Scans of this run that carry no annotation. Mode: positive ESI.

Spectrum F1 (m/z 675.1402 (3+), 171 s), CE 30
big peaks (33-100%): 145.1219 177.1113 1334.6854 900.5353 780.1545 751.7168 994.1970 871.2496 715.0534 147.1010 191.1274 159.1380 298.7543 180.8415 275.7885 282.5428 173.1164 205.1429

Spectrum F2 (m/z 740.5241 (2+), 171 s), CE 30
big peaks (33-100%): 133.0854 103.0749 145.1221 159.1379 1294.0354 718.7289 147.1009 177.1119

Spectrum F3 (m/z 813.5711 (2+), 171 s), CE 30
big peaks (33-100%): 133.0854 159.1372 145.1214 945.6669 513.5453 131.1058 350.0258 177.1116 244.7056 254.8268 191.1280 | mid-size peaks (8-33%): 147.1013 206.0758 119.5155

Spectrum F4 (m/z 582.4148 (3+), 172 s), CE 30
big peaks (33-100%): 133.0848 147.1004 145.1214 1142.5146 1290.9619 1135.2369 750.9482 159.1378 342.4236 515.0850 191.1272 | mid-size peaks (8-33%): 423.6460 199.3958 229.0961 215.2260 131.1057 189.7529 174.3136

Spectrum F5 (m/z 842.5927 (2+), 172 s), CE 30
big peaks (33-100%): 133.0853 1683.1400 159.1371 501.7401 362.4784 276.3803 147.1012 215.2453 215.2268 210.3900 | mid-size peaks (8-33%): 145.1213

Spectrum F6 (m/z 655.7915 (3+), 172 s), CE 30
big peaks (33-100%): 147.1005 177.1104 145.1213 916.0210 705.6793 315.8450 191.1266 602.2769 394.7111 159.1370 344.3938 217.2303 | mid-size peaks (8-33%): 146.0941

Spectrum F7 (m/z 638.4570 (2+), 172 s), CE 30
big peaks (33-100%): 89.0595 133.0859 103.0750 | mid-size peaks (8-33%): 159.1368 101.0957 145.1214 147.1010 191.1273 101.0595 470.5852 985.9067 368.3128 598.1082 267.7476 125.4484 99.8928 199.7686 355.5255

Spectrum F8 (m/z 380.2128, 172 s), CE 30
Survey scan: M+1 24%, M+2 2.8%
big peaks (33-100%): 102.1273 | mid-size peaks (8-33%): 279.0915 | small peaks (0-8%): 60.0809

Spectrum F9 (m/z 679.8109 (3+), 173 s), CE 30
big peaks (33-100%): 1023.9218 147.1003 209.7817 237.0346 247.2001 242.6767 296.8612 213.9718 159.1362 184.9846 226.3853 168.9860

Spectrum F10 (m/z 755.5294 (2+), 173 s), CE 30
big peaks (33-100%): 133.0854 | mid-size peaks (8-33%): 177.1122 147.1014 444.1986 191.1271 378.3772 145.1215 141.3620

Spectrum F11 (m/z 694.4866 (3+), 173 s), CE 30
big peaks (33-100%): 147.1010 1836.0496 1283.6824 177.1111 1049.3812 1087.4661 431.3739 511.6307 220.4930 167.1908 173.8063 159.1362 159.7595 171.8753

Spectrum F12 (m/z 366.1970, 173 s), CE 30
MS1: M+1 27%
big peaks (33-100%): 88.1116 279.0926

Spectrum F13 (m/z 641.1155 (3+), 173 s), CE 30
big peaks (33-100%): 133.0848 1684.0621 147.1004 145.1213 923.3477 874.3752 191.1266 177.1120 839.3460 484.9747 599.9705 345.5175 392.9987 | mid-size peaks (8-33%): 220.3246

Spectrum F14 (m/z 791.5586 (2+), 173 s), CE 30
big peaks (33-100%): 133.0852 159.1372 145.1219 801.2010 177.1113 1096.7697 677.8030 764.9799 147.1010 252.9611 245.2151 131.1063 252.7431 203.5146 203.1629 | mid-size peaks (8-33%): 150.9129 129.8707

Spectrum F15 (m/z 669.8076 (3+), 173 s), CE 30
big peaks (33-100%): 147.1002 1961.0852 159.1370 1376.4861 1098.2256 191.1272 920.1334 1084.6805 447.8168 145.1212 552.3329 205.1431 203.1627 413.4166 163.4883

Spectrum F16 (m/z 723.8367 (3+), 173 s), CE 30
big peaks (33-100%): 1282.2679 1245.2164 159.1362 406.0709 247.8358 322.2200 191.1274 212.4668 253.8406 163.7749 155.6390

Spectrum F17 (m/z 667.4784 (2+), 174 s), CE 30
big peaks (33-100%): 133.0853 103.0751 159.1369 145.1222 101.0595 | mid-size peaks (8-33%): 147.1010 324.9850 189.1484 102.0442 704.1883 698.0459 1196.0471 501.6123 685.9586 1301.2585 92.0109 692.6186 462.3032

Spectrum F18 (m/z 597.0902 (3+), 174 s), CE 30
big peaks (33-100%): 133.0852 191.1265 147.1010 177.1111 503.6306 573.1633 559.0409 490.2434 159.1371 422.9905 367.8187 275.2246 | mid-size peaks (8-33%): 209.1557 158.5165 145.1215 216.0317 138.7241

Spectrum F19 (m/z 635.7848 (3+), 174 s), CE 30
big peaks (33-100%): 133.0848 159.1371 1754.8251 177.1110 | mid-size peaks (8-33%): 1087.4700 616.6008 703.5515 521.2360 495.3789 191.1274 326.8254 327.5689 147.1009 174.1895 324.6027 161.1164 179.6156 166.7169

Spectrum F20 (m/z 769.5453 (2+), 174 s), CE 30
big peaks (33-100%): 133.0855 159.1379 147.1009 145.1216 189.1483 325.9135 794.3513 174.4414 191.1274 695.0283 244.0190 157.5198 191.1081 190.9327

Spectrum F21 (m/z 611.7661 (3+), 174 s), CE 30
big peaks (33-100%): 133.0853 147.1010 887.0179 177.1113 145.1213 766.8071 542.9510 622.8044 191.1276 215.5909 203.1641 | mid-size peaks (8-33%): 367.6042 159.1353 143.6486

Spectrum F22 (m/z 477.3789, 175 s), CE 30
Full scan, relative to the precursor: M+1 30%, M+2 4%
big peaks (33-100%): 102.1274 | small peaks (0-8%): 60.0809

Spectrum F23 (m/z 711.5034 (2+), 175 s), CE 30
big peaks (33-100%): 133.0860 103.0750 145.1222 159.1373 101.0956 147.1012 191.1276 101.0595 | mid-size peaks (8-33%): 1060.8907 177.1119 1086.5427 1325.6383 354.8808 540.9216 358.7704 337.1507 276.1802 180.9631

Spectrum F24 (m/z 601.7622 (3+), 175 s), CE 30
big peaks (33-100%): 133.0847 147.1004 543.2498 177.1112 1683.9926 191.1273 145.1212 483.1811 159.1370 | mid-size peaks (8-33%): 254.5231 385.6776 171.6991 218.8014 189.0533 129.1822 160.8405 146.3173 147.4891

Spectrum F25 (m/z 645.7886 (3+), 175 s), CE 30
big peaks (33-100%): 133.0853 145.1215 159.1369 191.1274 177.1111 147.1003 | mid-size peaks (8-33%): 317.5161 1341.9875 1794.0272 1305.4077 1210.1941 203.1627 388.7121 384.0877 448.7856 299.8815 271.6117 247.1672

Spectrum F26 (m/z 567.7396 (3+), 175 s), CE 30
big peaks (33-100%): 133.0848 531.0945 147.1003 459.2996 381.2770 306.6119 | mid-size peaks (8-33%): 199.1686 228.7794 240.0005 221.2778 191.1277 200.5489 159.1376 143.8054 124.2998

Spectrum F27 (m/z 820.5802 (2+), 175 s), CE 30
big peaks (33-100%): 133.0849 801.7619 1284.8110 145.1221 159.1387 665.6425 605.7970 | mid-size peaks (8-33%): 337.9165 147.1010 208.6127 175.3506 249.6064 144.4935 157.0787 144.1077 121.0258

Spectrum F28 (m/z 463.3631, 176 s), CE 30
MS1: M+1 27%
big peaks (33-100%): 88.1117

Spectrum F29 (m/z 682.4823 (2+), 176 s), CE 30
big peaks (33-100%): 133.0859 145.1221 103.0747 159.1378 | mid-size peaks (8-33%): 177.1114 203.1627 114.4039 101.0962 675.2182 601.8002 174.0880 238.1169 175.1329 250.8332 174.3573

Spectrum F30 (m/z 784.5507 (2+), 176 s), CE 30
big peaks (33-100%): 133.0849 145.1213 570.8843 191.1274 681.5181 147.1004 474.8184 446.1590 484.7618 236.8218 215.2310 | mid-size peaks (8-33%): 214.0667 159.1369 159.0319 167.2378 174.9108

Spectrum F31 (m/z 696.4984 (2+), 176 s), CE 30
big peaks (33-100%): 133.0854 145.1219 103.0751 147.1011 159.1380 101.0956 766.3073 665.7168 | mid-size peaks (8-33%): 1081.2310 101.0595 490.3879 571.1418 688.9180 484.0326 100.3370 173.7487 168.3614 185.1780

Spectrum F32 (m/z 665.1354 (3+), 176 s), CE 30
big peaks (33-100%): 1930.1626 1937.9897 147.1009 1039.6337 177.1111 437.5551 145.1214 741.6667 278.1999 159.1363 293.3039 203.1650 272.0269 159.0533 144.5461

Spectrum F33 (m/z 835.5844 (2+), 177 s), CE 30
big peaks (33-100%): 133.0848 1576.7930 1089.6147 1074.4757 518.7550 484.4674 474.6175 147.1008 487.1891 159.1370 506.5091 327.4714 359.1314 207.0554 234.3443 145.1219 205.3395 214.7544

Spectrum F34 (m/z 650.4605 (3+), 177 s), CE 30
big peaks (33-100%): 191.1285 147.1004 577.8495 145.1214 928.2925 205.1430 218.7965 504.4955 225.6418 228.3757 173.2433 214.6751 209.5338 186.3055 177.1100 218.2981 147.7215 202.9012

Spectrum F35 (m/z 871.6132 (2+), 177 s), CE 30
big peaks (33-100%): 1308.5508 1429.5531 133.0859 1403.4180 986.1107 482.1252 733.4050 797.1556 1034.2986 159.1380 274.6412 282.4345 244.8594 177.1121 203.1613 224.4392 175.5234 166.5538

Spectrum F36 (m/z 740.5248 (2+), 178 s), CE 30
big peaks (33-100%): 133.0854 145.1221 103.0754 159.1379 147.1012 | mid-size peaks (8-33%): 698.3225 189.1481 194.0618 359.3247 292.1731 118.7505 129.6248

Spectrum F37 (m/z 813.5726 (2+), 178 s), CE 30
big peaks (33-100%): 133.0847 1260.4183 1130.2648 1337.4742 606.7523 601.5714 272.8926 147.1011 216.3981 253.5878 159.1369 173.9672 215.0126 191.1241 143.7076 | mid-size peaks (8-33%): 120.7193 127.1410 118.0195

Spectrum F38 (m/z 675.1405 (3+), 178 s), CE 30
big peaks (33-100%): 147.1004 191.1267 177.1112 175.1318 159.1371 762.7418 1036.3177 544.5194 145.1214 205.1430 161.1164 321.1196 174.5101 | mid-size peaks (8-33%): 164.9902

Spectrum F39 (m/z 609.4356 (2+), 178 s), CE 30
big peaks (33-100%): 89.0596 133.0859 103.0755 | mid-size peaks (8-33%): 92.0097 101.0957 484.4536 145.1221 403.1737 87.0440 159.1363 1041.6870 346.6865 147.1011 118.7370 165.2617 101.0639 119.7425 151.2009

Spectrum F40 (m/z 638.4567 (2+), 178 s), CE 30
big peaks (33-100%): 89.0595 133.0853 103.0750 145.1228 | mid-size peaks (8-33%): 92.0072 101.0957 147.1010 177.1122 159.1369 191.1272 232.6469 949.6782 773.7430 111.7974 101.0587 184.3305 423.6248 163.6249

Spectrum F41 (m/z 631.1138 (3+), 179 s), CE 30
big peaks (33-100%): 133.0856 147.1009 177.1113 145.1221 159.1372 | mid-size peaks (8-33%): 203.1640 1688.5601 1468.6342 191.1264 556.0825 240.5799 174.0434 184.2404 131.0564

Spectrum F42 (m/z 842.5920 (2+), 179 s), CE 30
big peaks (33-100%): 133.0853 1309.1803 668.0630 145.1218 491.5571 507.7231 375.2550 253.2813 147.1002 191.1271 182.8150 209.7318 134.8521 160.5559 140.5074 143.5766

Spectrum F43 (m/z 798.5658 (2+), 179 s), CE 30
big peaks (33-100%): 133.0853 145.1219 147.1009 916.4881 159.1371 610.7356 607.3683 603.2728 259.2928 | mid-size peaks (8-33%): 193.1481 160.9122 130.1254 120.9038

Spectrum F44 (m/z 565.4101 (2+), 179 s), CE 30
big peaks (33-100%): 89.0596 103.0750 | mid-size peaks (8-33%): 145.1220 159.1380 133.0859 101.0956 147.1012 954.8341 177.1114 762.4922 1031.7100 87.0439 203.1650 101.0591 94.0118 515.0283 87.0806 414.8463

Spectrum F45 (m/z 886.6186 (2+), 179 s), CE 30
big peaks (33-100%): 1008.3005 695.4859 355.8844 133.0847 255.7772 356.0848 269.3634 354.6811 290.4895 217.9334 217.9139 144.0059 182.8598 143.0867 125.4473 125.4570

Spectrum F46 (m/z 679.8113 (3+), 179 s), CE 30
big peaks (33-100%): 147.1018 177.1114 872.3339 713.1871 696.1622 607.6161 695.5680 446.4230 313.0833 145.1215 191.1275 246.7238 175.5534

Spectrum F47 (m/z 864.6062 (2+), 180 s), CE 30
big peaks (33-100%): 133.0853 147.1005 1607.7111 159.1370 517.6264 717.4684 186.3848 245.5643 145.1214 350.3019 218.2578 191.1265 | mid-size peaks (8-33%): 188.0596 143.6500 169.0658 160.8151 120.7515

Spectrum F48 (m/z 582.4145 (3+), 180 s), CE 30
big peaks (33-100%): 133.0848 145.1213 191.1273 1473.5057 177.1103 484.0978 609.7761 1088.6233 347.2737 | mid-size peaks (8-33%): 218.9244 159.1363 147.1002 120.7080

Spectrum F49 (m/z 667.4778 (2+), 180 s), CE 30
big peaks (33-100%): 103.0751 133.0860 145.1222 92.0085 159.1380 147.1018 101.0595 191.1278 | mid-size peaks (8-33%): 131.1068 1267.3849 203.1652 101.0965 789.2543 177.1113 92.0138 151.8148 104.7439 100.1572

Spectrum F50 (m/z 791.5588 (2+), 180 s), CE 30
big peaks (33-100%): 133.0847 159.1373 145.1214 147.1009 502.7481 670.1221 515.9598 459.6352 | mid-size peaks (8-33%): 301.2658 211.9236 216.3301 184.1965 164.4439 131.1057 120.9953

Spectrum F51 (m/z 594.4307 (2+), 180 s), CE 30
big peaks (33-100%): 89.0595 133.0858 92.0115 103.0750 | mid-size peaks (8-33%): 159.1373 147.1011 87.0440 145.1215 1086.5454 101.0595 101.0962 115.1116 118.8852 258.6248 411.7738 355.1152 128.2920 87.0805

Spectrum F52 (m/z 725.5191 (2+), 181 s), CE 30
big peaks (33-100%): 103.0753 133.0861 145.1227 147.1012 159.1379 444.8635 189.1481 642.8217 475.6995 1345.6620 400.4479 337.0528 1292.1821 101.0962 554.9893 203.1665 191.1274 220.7298

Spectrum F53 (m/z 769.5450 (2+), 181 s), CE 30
big peaks (33-100%): 133.0860 159.1374 147.1018 191.1277 205.1435 145.1221 1180.8896 183.4061 397.9676 983.6506 344.5403 235.3594 109.5474 206.1470 | mid-size peaks (8-33%): 110.3663 132.3140

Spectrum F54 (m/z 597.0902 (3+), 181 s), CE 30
big peaks (33-100%): 177.0877 133.0852 147.1004 281.1689 1147.5221 1087.1920 690.5441 1615.7494 928.1282 159.1377 247.8725 419.4604 | mid-size peaks (8-33%): 192.7286 173.1515

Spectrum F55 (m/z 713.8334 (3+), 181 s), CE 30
big peaks (33-100%): 1017.9677 1697.5029 1802.6974 177.1113 1205.3259 1176.0226 484.1787 203.1626 455.5608 328.1081 296.4273 315.4606 361.3489 191.1289 204.9775 187.7334 150.9964

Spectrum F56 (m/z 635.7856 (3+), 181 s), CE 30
big peaks (33-100%): 133.0854 1463.9539 191.1276 159.1380 860.7547 147.1011 689.9746 1285.6837 391.8843 823.9687 630.5389 203.1630 381.2388 145.1216 389.2212 348.3186 174.3523 294.4215

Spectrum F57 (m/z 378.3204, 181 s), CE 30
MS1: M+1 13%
big peaks (33-100%): 378.3186 | mid-size peaks (8-33%): 286.2722 92.0122 242.2478 | small peaks (0-8%): 289.1610 347.8749 202.7578 92.0078 72.8745

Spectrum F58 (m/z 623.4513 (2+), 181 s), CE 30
big peaks (33-100%): 89.0596 103.0750 159.1378 | mid-size peaks (8-33%): 133.0860 101.0957 145.1214 483.9265 147.1011 393.4931 203.1626 841.1794 486.7610 189.1480 391.7024 206.2453 255.2370 135.8676 218.2312

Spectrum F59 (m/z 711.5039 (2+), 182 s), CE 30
big peaks (33-100%): 133.0854 159.1370 177.1115 101.0957 147.1012 103.0751 1249.8853 145.1228 769.2409 1363.8396 179.7202 308.3305 115.1128 350.7613 143.9210 174.5409 | mid-size peaks (8-33%): 137.8516

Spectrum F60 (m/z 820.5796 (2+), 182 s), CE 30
big peaks (33-100%): 159.1369 133.0848 936.8636 147.1012 177.1113 496.0284 191.1274 145.1215 271.7712 182.1013 131.1065

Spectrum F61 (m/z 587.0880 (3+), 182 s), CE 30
big peaks (33-100%): 133.0848 159.1372 191.1274 177.1105 1444.0157 1626.7094 977.1110 1087.7391 881.3217 145.1213 147.1009 1228.2664 | mid-size peaks (8-33%): 656.4316 205.1430 161.1164 460.0597 365.4154 226.4807

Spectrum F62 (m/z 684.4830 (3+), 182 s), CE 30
big peaks (33-100%): 1157.3569 633.2672 761.0325 980.9640 542.4449 214.5250 242.3338 164.5309 152.1325 144.8770

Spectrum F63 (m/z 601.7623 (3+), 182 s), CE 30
big peaks (33-100%): 133.0853 191.1265 145.1222 177.1114 | mid-size peaks (8-33%): 939.5739 494.8632 371.6537 380.1133 147.1009 148.1411 131.1056

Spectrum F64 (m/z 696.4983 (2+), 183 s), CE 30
big peaks (33-100%): 103.0750 133.0859 147.1012 159.1378 145.1220 101.0592 101.0958 203.1628 | mid-size peaks (8-33%): 131.1070 161.1172 205.1433 287.1340 428.1967 287.1056 330.1073 438.4629 117.0900 436.2161

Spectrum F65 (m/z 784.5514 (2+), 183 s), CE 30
big peaks (33-100%): 1319.3433 697.3014 133.0853 177.1112 308.5374 365.0375 113.0460

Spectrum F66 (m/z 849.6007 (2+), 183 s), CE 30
big peaks (33-100%): 1430.8090 1088.4855 697.1614 133.0847 159.1371 545.0309 499.0147 147.1009 281.9696 203.1615 208.4480 191.7971 | mid-size peaks (8-33%): 121.1145

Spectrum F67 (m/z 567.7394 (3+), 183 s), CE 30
big peaks (33-100%): 133.0852 147.1010 909.6356 681.9768 371.7543 329.4823 289.6604 145.1214 260.0406 | mid-size peaks (8-33%): 195.2348 117.2396 132.0446

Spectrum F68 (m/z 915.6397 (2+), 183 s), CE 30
big peaks (33-100%): 996.7408 272.4330 239.5766 437.6017 133.0847 267.2237 251.7287 215.6014 148.5990 130.5890

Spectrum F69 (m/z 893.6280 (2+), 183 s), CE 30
big peaks (33-100%): 133.0855 810.6780 147.1003 826.3066 976.8077 563.2324 177.1121 191.1279 | mid-size peaks (8-33%): 159.1386 203.1629 194.1433 194.4534 200.2542 145.1215 140.9579 126.2230

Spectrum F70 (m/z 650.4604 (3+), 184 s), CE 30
big peaks (33-100%): 147.1004 867.7549 177.1102 697.1613 407.2973 609.7638 384.2020 317.8849 273.9646 252.0018 191.1273 190.0980 162.0446 159.1370 202.7688 137.6386 161.1144 150.8805

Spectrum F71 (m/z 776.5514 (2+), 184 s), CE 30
big peaks (33-100%): 133.0848 159.1377 811.8401 1083.7655 451.6703 409.4626 145.1214 147.1004 131.1057 336.5183 263.2621 176.3701 141.0536 203.1612 176.4759 150.6746 140.6947 127.6654

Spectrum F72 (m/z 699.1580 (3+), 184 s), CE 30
big peaks (33-100%): 1930.1031 1608.5421 1483.6698 1538.2034 751.3822 270.2647 191.1273

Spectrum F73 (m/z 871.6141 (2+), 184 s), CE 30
big peaks (33-100%): 443.8586 346.4297 147.1002 256.5471 159.1369 318.2902 133.0848 178.0808 210.2334 131.0839 145.1205 120.8076

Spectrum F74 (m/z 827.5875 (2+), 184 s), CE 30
big peaks (33-100%): 1101.0538 133.0853 1114.3804 566.6924 815.9761 466.4882 358.7252 491.0670 378.3929 159.1361 445.4061 381.6082 380.6555 145.1215

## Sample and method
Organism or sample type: Mus musculus
MS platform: Thermo Q Exactive Orbitrap
Preparation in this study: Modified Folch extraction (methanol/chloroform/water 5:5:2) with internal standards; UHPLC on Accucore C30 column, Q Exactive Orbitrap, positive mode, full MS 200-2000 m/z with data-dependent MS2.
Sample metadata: treatment: even-chain fatty acid mix (FA 16:0, FA 16:1(9Z)); material: differentiated adipocytes (cultured cells); time: 96 h; genotype: wild type; dose: 100 uM; strain: 3T3-L1
Data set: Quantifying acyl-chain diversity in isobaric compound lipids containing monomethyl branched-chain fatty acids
